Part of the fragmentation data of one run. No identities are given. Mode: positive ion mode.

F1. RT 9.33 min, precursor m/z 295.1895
peakList:
  221.1169: 100
  85.0284: 69
  175.1116: 43
  203.1063: 40
  193.1219: 35
  133.1010: 34
  161.0962: 33
  101.0231: 33
  277.1798: 30
  263.1636: 29
  139.1117: 28
  107.0854: 26
  121.1010: 26
  217.1223: 21
  263.1268: 20
  235.1316: 19
  119.0854: 19
  239.1271: 19
  179.1063: 18
  135.0801: 17
  93.0698: 17
  157.1014: 17
  147.1165: 17
  95.0855: 17
  189.0911: 17
  149.0958: 16
  217.1579: 16
  231.1378: 16

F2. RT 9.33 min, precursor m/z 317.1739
peakList:
  317.1737: 100
  299.1636: 29
  119.0853: 18
  271.1689: 17
  257.1530: 15
  93.0697: 15
  285.1479: 14
  107.0855: 14
  145.1010: 13
  211.1479: 13
  159.1169: 13
  171.1162: 12
  95.0854: 12
  133.1008: 12
  299.1998: 12
  81.0701: 12
  149.0962: 11
  157.1011: 11
  121.1009: 11
  109.0648: 11
  173.0957: 11
  135.0803: 11
  109.1011: 11
  197.1322: 11
  169.1004: 10
  185.1322: 10
  253.1587: 10
  225.1287: 10

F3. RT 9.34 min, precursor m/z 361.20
peakList:
  361.1993: 100
  343.1906: 27
  329.1744: 26
  315.1584: 23
  145.1011: 22
  283.1684: 21
  105.0698: 20
  301.1793: 18
  95.0853: 18
  171.1165: 18
  81.0700: 17
  107.0854: 17
  311.1627: 17
  119.0856: 17
  111.0803: 17
  93.0698: 15
  135.0801: 15
  269.1525: 15
  187.1115: 15
  159.1166: 15
  255.1377: 15
  95.0491: 15
  157.1010: 15
  123.0801: 15
  133.1012: 14
  121.1009: 14
  109.0647: 14
  149.0957: 14

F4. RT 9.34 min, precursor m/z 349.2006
peakList:
  349.2002: 100
  331.1896: 64
  107.0854: 63
  119.0853: 51
  133.1008: 51
  271.1688: 48
  145.1010: 46
  189.1274: 46
  109.1010: 43
  289.1788: 43
  159.1167: 40
  105.0698: 40
  317.1746: 40
  135.0802: 38
  123.0803: 38
  93.0698: 37
  147.1164: 37
  187.1114: 37
  81.0699: 37
  121.1011: 36
  171.1163: 36
  95.0852: 35
  109.0644: 35
  157.1007: 34
  173.0959: 34
  285.1840: 33
  303.1947: 33
  229.1220: 31

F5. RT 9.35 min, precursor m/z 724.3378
peakList:
  155.0700: 100
  259.1170: 16
  87.0440: 16
  241.1066: 15
  173.0806: 13
  345.1539: 12
  277.1272: 5
  191.0911: 4

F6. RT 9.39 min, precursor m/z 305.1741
peakList:
  305.1737: 100
  287.1635: 44
  245.1532: 34
  227.1424: 22
  259.1687: 22
  171.1164: 21
  121.1010: 21
  157.1012: 21
  119.0854: 20
  185.1325: 20
  159.1167: 20
  273.1483: 19
  109.0647: 19
  147.0804: 18
  185.0957: 17
  133.1008: 17
  107.0852: 17
  287.1996: 17
  145.1010: 17
  199.1114: 16
  105.0696: 16
  203.1069: 16
  213.1274: 15
  109.1010: 15
  93.0697: 15
  81.0700: 14
  161.0955: 14
  187.1113: 14

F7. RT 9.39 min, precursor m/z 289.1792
peakList:
  289.1790: 100
  271.1688: 50
  171.1163: 29
  151.0753: 26
  229.1580: 25
  229.1219: 23
  145.1012: 22
  231.1377: 21
  173.0957: 19
  159.1164: 19
  187.1114: 19
  109.0647: 19
  183.1165: 18
  161.0957: 18
  105.0699: 17
  211.1478: 17
  107.0853: 16
  119.0853: 16
  157.1010: 16
  243.1740: 16
  189.1275: 16
  135.0803: 16
  185.1326: 16
  211.1119: 15
  215.1072: 15
  95.0854: 14
  133.1010: 14
  169.1010: 14

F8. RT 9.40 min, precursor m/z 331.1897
peakList:
  331.1891: 100
  313.1789: 34
  285.1843: 22
  271.1687: 20
  107.0854: 18
  119.0854: 15
  145.1009: 15
  157.1011: 14
  133.1009: 14
  159.1164: 14
  171.1165: 13
  211.1119: 13
  161.0959: 12
  299.1635: 12
  143.0853: 12
  253.1585: 11
  81.0700: 11
  135.0800: 11
  93.0698: 11
  257.1519: 11
  95.0853: 11
  105.0697: 11
  109.1011: 11
  211.1475: 11
  131.0852: 10
  229.1220: 10
  225.1276: 10
  121.1012: 10

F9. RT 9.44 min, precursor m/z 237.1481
peakList:
  205.1221: 100
  159.1167: 95
  161.1323: 93
  219.1378: 93
  237.1476: 37
  191.1427: 31
  177.1272: 29
  133.1010: 23
  131.0854: 21
  119.0854: 20
  187.1115: 19
  121.1011: 18
  105.0698: 15
  173.1324: 15
  135.1166: 14
  163.1116: 13
  177.0909: 12
  107.0854: 12
  149.0959: 10
  123.1166: 10
  135.0803: 10
  145.1010: 9
  149.1324: 8
  163.0752: 8
  204.1142: 7
  93.0697: 7
  195.1373: 6
  81.0698: 6

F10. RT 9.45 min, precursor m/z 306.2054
peakList:
  229.1585: 100
  289.1791: 21
  84.0807: 20
  156.1019: 19
  187.1117: 18
  211.1484: 16
  133.1011: 16
  126.0911: 15
  95.0490: 15
  271.1684: 14
  119.0855: 14
  161.0959: 13
  105.0696: 13
  81.0699: 12
  145.1011: 12
  288.1976: 11
  114.0910: 11
  93.0696: 11
  147.0803: 11
  131.0854: 10
  109.0646: 9
  159.0805: 9
  246.1853: 9
  169.1011: 9
  149.0959: 9
  173.0960: 9
  107.0854: 9
  165.0906: 8

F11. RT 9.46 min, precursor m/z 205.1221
peakList:
  205.1219: 100
  159.1166: 85
  131.0854: 39
  187.1114: 30
  145.1008: 21
  119.0853: 11
  105.0698: 11
  163.1116: 11
  177.1270: 10
  149.0963: 9
  117.0698: 9
  121.1008: 8
  91.0543: 8
  107.0851: 8
  135.0804: 7
  95.0489: 7
  93.0698: 7
  144.0934: 6
  149.0596: 6
  145.0649: 6
  133.1014: 6
  121.0645: 5
  161.1324: 5
  177.0907: 5
  147.1165: 5
  135.1163: 5
  163.0749: 5
  161.0955: 5

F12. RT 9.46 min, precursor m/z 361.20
peakList:
  361.1995: 100
  329.1744: 40
  343.1896: 28
  145.1011: 28
  107.0854: 28
  119.0853: 28
  283.1688: 25
  311.1626: 22
  269.1533: 22
  95.0854: 21
  157.1007: 21
  105.0697: 21
  121.1010: 20
  133.1011: 20
  187.1114: 20
  301.1798: 19
  93.0697: 19
  81.0698: 19
  183.1171: 19
  123.0803: 19
  213.1269: 19
  109.1012: 18
  231.1377: 17
  159.0803: 17
  199.1116: 17
  159.1167: 16
  109.0647: 16
  297.1837: 15

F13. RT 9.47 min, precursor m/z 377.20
peakList:
  155.0703: 100
  156.0736: 80
  345.1693: 77
  107.0853: 68
  95.0854: 57
  299.1634: 52
  133.1011: 50
  157.1014: 50
  121.1011: 46
  93.0698: 46
  327.1577: 46
  159.1167: 46
  119.0855: 42
  173.1322: 40
  131.0854: 40
  145.1010: 40
  149.0959: 40
  135.0802: 40
  105.0699: 40
  161.0959: 40
  81.0698: 39
  317.1749: 39
  147.1166: 39
  359.1833: 38
  173.0961: 36
  199.1123: 35
  109.0647: 35
  171.1165: 34

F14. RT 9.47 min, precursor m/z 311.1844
peakList:
  193.1220: 100
  109.0647: 41
  261.1479: 40
  219.1377: 26
  209.1166: 21
  151.0751: 19
  135.0801: 18
  243.1374: 17
  85.0647: 13
  149.0960: 12
  177.0910: 10
  233.1534: 10
  279.1587: 10
  235.1686: 9
  293.1741: 8
  95.0853: 6
  81.0697: 6
  121.1012: 6
  107.0854: 5
  173.0958: 5
  145.1008: 5
  159.0807: 5
  109.1013: 5
  159.1164: 5
  215.1431: 5
  191.1064: 5
  119.0853: 5
  173.1324: 4

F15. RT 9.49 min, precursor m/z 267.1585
peakList:
  179.0701: 100
  235.1325: 79
  207.1372: 36
  207.1010: 30
  175.1115: 30
  189.1269: 29
  133.1012: 26
  165.0906: 25
  267.1596: 23
  147.1168: 22
  151.0750: 22
  119.0855: 21
  123.0804: 21
  95.0853: 20
  107.0855: 19
  193.1218: 17
  217.1228: 17
  105.0698: 17
  161.0963: 17
  81.0699: 17
  109.0647: 16
  249.1457: 16
  175.0752: 15
  147.0803: 15
  137.0958: 15
  93.0697: 15
  121.1006: 15
  109.1011: 13

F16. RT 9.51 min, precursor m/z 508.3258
peakList:
  104.1069: 100
  508.3280: 85
  132.1017: 23
  178.1071: 6
  83.0492: 5
  86.0965: 4

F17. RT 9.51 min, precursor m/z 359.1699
peakList:
  327.1584: 100
  155.0701: 77
  341.1739: 67
  107.0850: 63
  299.1635: 60
  281.1532: 58
  341.2110: 56
  145.1009: 56
  105.0696: 56
  95.0854: 54
  121.1011: 50
  271.1678: 49
  119.0855: 47
  323.2007: 47
  211.1476: 46
  149.0962: 46
  93.0698: 45
  225.1270: 45
  239.1432: 45
  267.1381: 44
  197.1320: 44
  135.0805: 43
  313.1794: 43
  127.0389: 41
  295.1684: 39
  175.1116: 39
  199.1117: 39
  173.0958: 38

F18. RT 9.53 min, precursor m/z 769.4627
peakList:
  769.4718: 100
  709.4382: 13
  81.0701: 10
  139.0148: 10
  135.0804: 9
  751.7482: 7
  171.1180: 6
  238.7716: 6
  117.0704: 6
  107.0853: 5
  95.0487: 5

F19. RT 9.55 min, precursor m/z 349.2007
peakList:
  349.1997: 100
  331.1899: 62
  151.1116: 54
  303.1939: 51
  271.1688: 47
  107.0854: 47
  317.1734: 44
  149.0964: 44
  135.0804: 41
  133.1005: 39
  161.0962: 39
  105.0697: 38
  109.0648: 38
  109.1012: 36
  119.0851: 35
  159.1169: 35
  95.0855: 34
  121.1009: 34
  145.1010: 34
  93.0697: 32
  171.1171: 31
  257.1526: 31
  123.0804: 29
  201.1274: 29
  187.1114: 29
  313.1788: 28
  123.1167: 27
  299.1631: 27

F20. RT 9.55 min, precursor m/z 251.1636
peakList:
  219.1378: 100
  173.1323: 50
  191.1427: 11
  145.1010: 11
  131.0854: 9
  251.1634: 6

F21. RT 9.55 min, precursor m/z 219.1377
peakList:
  219.1378: 100
  173.1323: 61
  145.1010: 27
  159.1165: 21
  131.0854: 20
  191.1427: 14
  119.0853: 12
  177.0905: 11
  201.1270: 10
  159.0798: 8
  105.0701: 8
  187.1115: 6
  133.1007: 6
  147.1165: 6
  201.0909: 5
  173.0963: 5
  117.0695: 5
  107.0854: 5
  163.0753: 5
  135.0802: 5
  204.1145: 4
  149.0964: 4
  177.1274: 4
  145.0644: 4
  121.1008: 4
  91.0540: 4
  191.1062: 3
  158.1087: 3

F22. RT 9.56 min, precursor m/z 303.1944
peakList:
  303.1948: 100
  285.1846: 40
  243.1381: 30
  145.1012: 29
  95.0855: 25
  157.1012: 25
  119.0852: 24
  121.1009: 24
  133.1012: 23
  105.0698: 22
  161.0956: 21
  151.0754: 21
  93.0700: 20
  109.1013: 20
  107.0853: 20
  159.1165: 19
  173.1323: 19
  81.0701: 19
  285.1485: 19
  123.0801: 18
  201.1277: 18
  185.1325: 18
  171.1165: 17
  169.1023: 17
  229.1217: 17
  173.0959: 17
  111.0806: 16
  261.1482: 16

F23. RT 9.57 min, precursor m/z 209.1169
peakList:
  191.1064: 100
  149.0960: 35
  209.1162: 34
  135.0802: 27
  107.0856: 21
  153.0910: 19
  121.1012: 19
  93.0699: 18
  135.1171: 15
  84.9598: 14
  81.0699: 13
  163.1115: 13
  191.1429: 12
  149.1325: 11
  149.0595: 11
  119.0857: 10
  109.1008: 9
  121.0643: 9
  131.0851: 9
  109.0646: 8
  95.0854: 8
  123.0799: 8
  91.0540: 8
  125.0961: 7
  173.1318: 7
  105.0695: 7
  133.1009: 7
  163.1483: 7

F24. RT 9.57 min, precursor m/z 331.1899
peakList:
  331.1899: 100
  313.1793: 42
  285.1851: 33
  271.1694: 31
  119.0854: 19
  151.0752: 17
  271.1337: 16
  105.0699: 16
  161.0950: 16
  107.0856: 16
  159.1165: 16
  109.1012: 16
  133.1014: 15
  123.0800: 15
  145.1007: 15
  157.1006: 15
  169.1016: 14
  197.1325: 14
  257.1535: 14
  171.1169: 14
  267.1743: 14
  95.0856: 13
  183.1172: 13
  109.0649: 12
  135.0805: 12
  81.0701: 12
  149.0965: 11
  239.1436: 11

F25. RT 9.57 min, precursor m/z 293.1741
peakList:
  261.1481: 100
  233.1533: 76
  293.1743: 62
  215.1429: 38
  119.0855: 31
  173.1324: 31
  159.1170: 29
  121.1012: 28
  107.0852: 27
  105.0697: 27
  247.1694: 25
  95.0854: 25
  201.1270: 25
  233.1169: 25
  109.1011: 25
  275.1961: 24
  133.1010: 24
  243.1365: 24
  159.0800: 24
  275.1638: 22
  177.0910: 22
  161.0961: 22
  145.1007: 22
  187.1474: 22
  81.0700: 21
  173.0961: 20
  147.1167: 20
  175.1116: 19

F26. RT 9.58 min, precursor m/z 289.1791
peakList:
  289.1792: 100
  271.1687: 49
  159.1166: 36
  173.0961: 33
  243.1744: 32
  229.1575: 31
  215.1067: 31
  187.1117: 29
  229.1224: 29
  107.0852: 24
  169.1013: 23
  185.1321: 22
  133.1010: 22
  145.1004: 21
  257.1161: 21
  171.1169: 20
  119.0854: 20
  157.1013: 20
  151.0750: 19
  105.0697: 19
  211.1113: 18
  183.1165: 17
  109.0648: 17
  121.1008: 16
  147.1168: 16
  143.0853: 16
  225.1635: 15
  135.0800: 15

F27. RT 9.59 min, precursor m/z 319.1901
peakList:
  319.1893: 100
  301.1793: 50
  287.1638: 40
  145.1012: 32
  159.1169: 30
  109.0648: 30
  157.1013: 30
  119.0856: 29
  185.1322: 29
  107.0855: 28
  259.1689: 26
  109.1011: 26
  213.1264: 25
  105.0699: 25
  273.1851: 24
  171.1164: 23
  121.1008: 23
  259.1312: 22
  131.0853: 22
  93.0699: 22
  255.1740: 22
  283.1690: 21
  133.1007: 20
  245.1529: 20
  241.1588: 20
  149.0960: 20
  217.1226: 19
  199.1115: 19

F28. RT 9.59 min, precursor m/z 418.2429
peakList:
  401.2168: 100
  201.1117: 97
  129.0544: 72
  111.0439: 72
  183.1014: 50
  147.0650: 35
  101.0595: 27
  255.1579: 15
  329.1584: 13
  83.0490: 7
  383.2143: 6
  119.0855: 5
  311.1494: 5

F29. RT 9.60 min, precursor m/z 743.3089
peakList:
  743.3093: 100
  281.0991: 54
  195.0625: 35
  367.1367: 25
  453.1713: 19
  539.2104: 6
  227.0892: 6
  399.1625: 5
  313.1241: 5
  485.1956: 4
  521.2021: 4
  657.2759: 4
  381.1546: 4
  105.0695: 3
  711.3589: 3
  295.1139: 3
  603.2234: 3
  247.9726: 3
  229.1239: 3
  263.1512: 3

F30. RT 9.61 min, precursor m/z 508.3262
peakList:
  104.1068: 100
  508.3268: 77
  132.1018: 22
  86.0965: 4

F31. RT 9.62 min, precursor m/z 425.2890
peakList:
  109.1010: 100
  155.0700: 33
  95.0490: 32
  95.0854: 16
  81.0698: 14
  93.0698: 13
  107.0853: 12
  159.1168: 12
  193.1582: 12
  109.0648: 11
  121.1009: 11
  83.0492: 10
  135.1163: 10
  105.0695: 9
  133.1012: 9
  137.0595: 9
  119.0854: 9
  145.1008: 9
  151.1115: 8
  123.1168: 8
  85.0647: 8
  135.0800: 7
  229.1219: 6
  111.0802: 6
  177.1269: 6
  113.0594: 5
  195.1377: 5
  177.1635: 5

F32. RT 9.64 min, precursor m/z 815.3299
peakList:
  815.3284: 100
  281.0988: 64
  195.0624: 39
  367.1355: 36
  453.1722: 22
  539.2086: 15
  299.1090: 12
  213.0731: 10
  471.1807: 9
  625.2444: 8
  385.1439: 7
  557.2203: 7
  711.2775: 6
  729.2953: 4
  643.2532: 4

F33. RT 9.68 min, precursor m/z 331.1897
peakList:
  331.1895: 100
  313.1787: 40
  271.1688: 32
  171.1166: 19
  145.1007: 19
  135.0801: 18
  107.0854: 18
  105.0695: 17
  285.1841: 17
  109.0644: 17
  299.1637: 17
  93.0697: 16
  183.1165: 16
  253.1573: 16
  133.1011: 16
  187.1116: 15
  169.1008: 15
  119.0854: 15
  211.1122: 15
  95.0854: 15
  267.1735: 14
  197.1316: 14
  81.0699: 14
  111.0438: 14
  143.0852: 14
  157.1011: 13
  149.0959: 13
  109.1011: 13

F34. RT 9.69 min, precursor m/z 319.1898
peakList:
  319.1892: 100
  123.1166: 45
  284.1718: 45
  301.1791: 39
  107.0854: 32
  81.0699: 31
  125.0959: 29
  273.1843: 29
  133.1008: 28
  301.2149: 28
  84.0444: 27
  83.0490: 26
  121.1008: 26
  119.0853: 25
  171.1163: 25
  245.1528: 25
  157.1007: 25
  287.1630: 24
  259.1680: 23
  109.1010: 23
  131.0854: 22
  227.1428: 22
  95.0854: 21
  93.0697: 21
  145.1009: 21
  159.1162: 21
  241.1572: 21
  135.0804: 21

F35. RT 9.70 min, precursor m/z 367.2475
peakList:
  109.1011: 100
  85.1012: 23
  181.0856: 22
  83.0491: 14
  121.1008: 14
  193.1586: 14
  107.0853: 13
  81.0698: 12
  119.0854: 11
  161.0961: 11
  133.1007: 10
  97.0282: 10
  95.0855: 10
  123.1168: 10
  189.0909: 9
  95.0490: 9
  159.1168: 9
  109.0648: 9
  157.1006: 9
  145.1010: 8
  285.2182: 8
  93.0699: 8
  247.1690: 8
  303.2304: 8
  147.0801: 8
  151.1112: 7
  173.1317: 7
  105.0697: 7

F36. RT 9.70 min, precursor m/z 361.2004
peakList:
  361.1987: 100
  329.1738: 20
  343.1901: 20
  145.1006: 16
  119.0855: 16
  133.1011: 15
  159.1164: 15
  107.0854: 14
  283.1683: 14
  171.1164: 13
  311.1634: 13
  149.0957: 12
  343.2273: 12
  301.1796: 12
  269.1533: 12
  109.1008: 12
  93.0697: 11
  95.0854: 11
  135.0800: 11
  109.0647: 11
  105.0696: 10
  199.1112: 10
  241.1581: 10
  81.0699: 10
  147.1167: 10
  137.0960: 10
  157.1013: 10
  123.0803: 10

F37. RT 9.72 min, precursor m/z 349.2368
peakList:
  215.1793: 100
  257.1893: 90
  239.1789: 57
  229.1947: 50
  349.2369: 47
  173.1322: 42
  159.1166: 39
  131.0852: 38
  119.0854: 37
  145.1009: 37
  133.1009: 34
  81.0699: 31
  105.0697: 30
  93.0697: 30
  121.1010: 27
  95.0854: 27
  107.0854: 25
  109.1011: 23
  161.1321: 23
  91.0541: 23
  183.1167: 23
  233.1163: 22
  197.1321: 22
  147.1167: 21
  213.1633: 21
  171.1165: 20
  169.1007: 20
  175.1479: 19

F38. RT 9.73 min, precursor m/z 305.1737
peakList:
  305.1738: 100
  287.1639: 66
  107.0855: 56
  245.1526: 50
  273.1481: 41
  123.1168: 37
  119.0854: 37
  157.1010: 36
  133.1010: 35
  161.0961: 35
  171.1164: 35
  95.0855: 34
  259.1691: 34
  227.1427: 34
  159.1169: 34
  121.1009: 32
  93.0695: 32
  109.1009: 31
  213.1268: 31
  185.1321: 31
  287.2000: 31
  145.1007: 30
  109.0646: 30
  273.1839: 29
  199.1113: 28
  231.1385: 27
  173.1323: 26
  81.0700: 25

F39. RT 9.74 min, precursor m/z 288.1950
peakList:
  200.1430: 100
  218.1537: 56
  125.0959: 28
  146.0962: 21
  288.1950: 19
  232.1693: 15
  162.1274: 15
  172.1117: 12
  106.0649: 7
  164.1067: 6

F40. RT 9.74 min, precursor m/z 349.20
peakList:
  349.1997: 100
  317.1741: 56
  119.0851: 56
  133.1010: 52
  331.1899: 50
  159.1169: 50
  81.0699: 50
  145.1013: 47
  109.1009: 47
  107.0854: 47
  95.0853: 43
  121.1009: 42
  173.1319: 41
  197.1323: 40
  171.1167: 39
  131.0853: 37
  123.0805: 37
  93.0699: 36
  271.1690: 36
  157.1008: 36
  109.0647: 33
  135.0798: 33
  229.1218: 31
  257.1897: 31
  243.1379: 31
  95.0490: 30
  299.1634: 30
  105.0698: 29

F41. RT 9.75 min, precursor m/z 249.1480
peakList:
  249.1470: 100
  189.1272: 66
  231.1371: 51
  175.1116: 38
  217.1216: 32
  119.0852: 31
  105.0697: 28
  107.0854: 26
  133.1010: 25
  161.0954: 25
  121.1010: 23
  147.0803: 23
  203.1427: 22
  161.1328: 21
  189.0911: 21
  157.1012: 20
  171.1167: 19
  147.1164: 19
  109.0648: 19
  145.1014: 19
  95.0489: 18
  93.0697: 18
  81.0699: 16
  175.1481: 16
  159.1167: 16
  143.0854: 15
  165.0912: 13
  203.1066: 13

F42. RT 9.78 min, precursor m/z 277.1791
peakList:
  277.1794: 100
  235.1687: 44
  217.1221: 38
  245.1529: 32
  157.1014: 26
  119.0854: 23
  159.1167: 22
  133.1006: 22
  161.0958: 21
  175.1118: 20
  145.1010: 20
  203.1430: 19
  171.1166: 19
  203.1060: 19
  107.0855: 19
  105.0696: 18
  259.1687: 17
  189.1266: 17
  143.0850: 16
  109.1013: 16
  93.0699: 16
  217.1570: 15
  245.1141: 15
  199.1480: 15
  147.1167: 15
  131.0855: 14
  95.0855: 14
  121.1008: 14

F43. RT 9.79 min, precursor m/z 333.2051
peakList:
  333.2084: 100
  315.1950: 31
  107.0854: 27
  109.1011: 22
  145.1011: 21
  287.2000: 20
  171.1166: 20
  95.0853: 20
  301.1790: 18
  135.0798: 18
  133.1010: 18
  159.1164: 17
  93.0697: 16
  157.1013: 15
  119.0854: 15
  81.0698: 15
  273.1483: 15
  105.0698: 14
  121.1007: 14
  161.0956: 13
  163.1120: 13
  109.0646: 12
  173.0959: 12
  213.1269: 12
  91.0540: 12
  273.1843: 12
  143.0855: 12
  217.1221: 12

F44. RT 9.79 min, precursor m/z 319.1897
peakList:
  319.1890: 100
  301.1789: 42
  159.1167: 41
  287.1638: 38
  171.1167: 33
  95.0854: 33
  119.0854: 32
  157.1009: 32
  107.0855: 32
  145.1008: 31
  133.1012: 30
  301.2158: 30
  109.1011: 30
  199.1475: 29
  245.1533: 29
  227.1425: 28
  273.1842: 27
  121.1012: 27
  135.0804: 27
  81.0700: 27
  185.1320: 26
  175.1117: 26
  105.0698: 26
  259.1328: 25
  109.0646: 24
  149.0961: 23
  93.0697: 23
  95.0492: 23

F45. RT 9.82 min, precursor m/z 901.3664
peakList:
  901.3651: 100
  281.0987: 91
  195.0625: 57
  367.1362: 53
  453.1726: 30
  539.2100: 19
  385.1461: 12
  471.1864: 9
  299.1107: 9
  625.2466: 9
  557.2169: 9
  213.0734: 8
  643.2581: 7
  711.2783: 7

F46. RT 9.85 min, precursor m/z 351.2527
peakList:
  259.2049: 100
  161.1326: 76
  351.2519: 66
  241.1945: 65
  119.0853: 62
  133.1010: 59
  105.0696: 55
  81.0699: 53
  95.0853: 51
  147.1164: 49
  109.1008: 48
  333.2419: 45
  171.1163: 45
  107.0851: 43
  93.0697: 43
  159.1165: 41
  121.1010: 39
  145.1011: 39
  175.1482: 38
  173.1325: 36
  185.1325: 36
  149.1321: 31
  157.1011: 31
  131.0851: 31
  163.1118: 30
  199.1480: 29
  135.1167: 29
  143.0854: 27

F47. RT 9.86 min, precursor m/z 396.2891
peakList:
  96.0807: 100
  136.0755: 69
  94.0651: 44
  378.2795: 41
  396.2906: 40
  121.1010: 35
  121.0647: 30
  93.0698: 29
  119.0856: 27
  188.1065: 26
  107.0854: 26
  95.0856: 23
  269.1895: 23
  157.1012: 23
  105.0696: 21
  133.1012: 20
  347.1853: 20
  108.0808: 19
  109.1012: 18
  81.0699: 18
  145.1013: 16
  171.1168: 15
  95.0492: 15
  147.1165: 15
  159.1168: 14
  91.0542: 14
  135.0800: 14
  161.1327: 14

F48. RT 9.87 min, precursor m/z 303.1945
peakList:
  303.1946: 100
  151.0751: 20
  285.1841: 19
  123.0802: 16
  95.0853: 13
  189.1271: 12
  133.1010: 12
  81.0699: 11
  107.0853: 11
  207.1377: 11
  119.0853: 10
  159.1166: 10
  161.0958: 10
  121.1009: 10
  109.1011: 9
  183.1164: 9
  95.0489: 9
  229.1220: 9
  243.1371: 9
  105.0698: 8
  157.1012: 8
  135.1169: 8
  93.0698: 8
  147.1165: 7
  179.1067: 7
  285.1480: 7
  187.1117: 7
  145.1009: 7

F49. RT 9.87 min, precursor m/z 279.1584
peakList:
  149.0232: 100
  247.1326: 99
  219.1374: 99
  279.1596: 95
  261.1483: 84
  187.1115: 74
  159.1167: 71
  205.1221: 71
  145.1012: 64
  261.1842: 55
  95.0855: 51
  201.1273: 47
  81.0699: 46
  173.0959: 43
  107.0853: 43
  191.1061: 42
  119.0851: 41
  133.1009: 41
  109.1012: 38
  105.0697: 38
  135.0804: 38
  121.1009: 37
  131.0852: 37
  233.1543: 36
  93.0697: 35
  173.1324: 34
  115.0390: 32
  149.0958: 31

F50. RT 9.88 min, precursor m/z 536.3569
peakList:
  104.1068: 100
  536.3572: 77
  132.1017: 23
  178.1072: 6
  86.0963: 5

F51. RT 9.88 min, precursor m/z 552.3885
peakList:
  552.3888: 100
  534.3783: 33
  236.1642: 12
  516.3672: 11
  442.3316: 4
  498.3571: 4
  156.1020: 4
  460.3422: 3
  112.0756: 3
  95.0853: 3
  95.0489: 3
  310.2000: 3
  424.3210: 2
  208.1689: 2
  107.0855: 2
  84.0808: 2
  81.0700: 2
  93.0699: 2
  113.0960: 2
  184.0729: 2
  218.1538: 2
  292.1902: 2
  122.0963: 2
  123.0805: 2
  110.0965: 2
  133.1006: 1
  105.0695: 1
  264.1951: 1
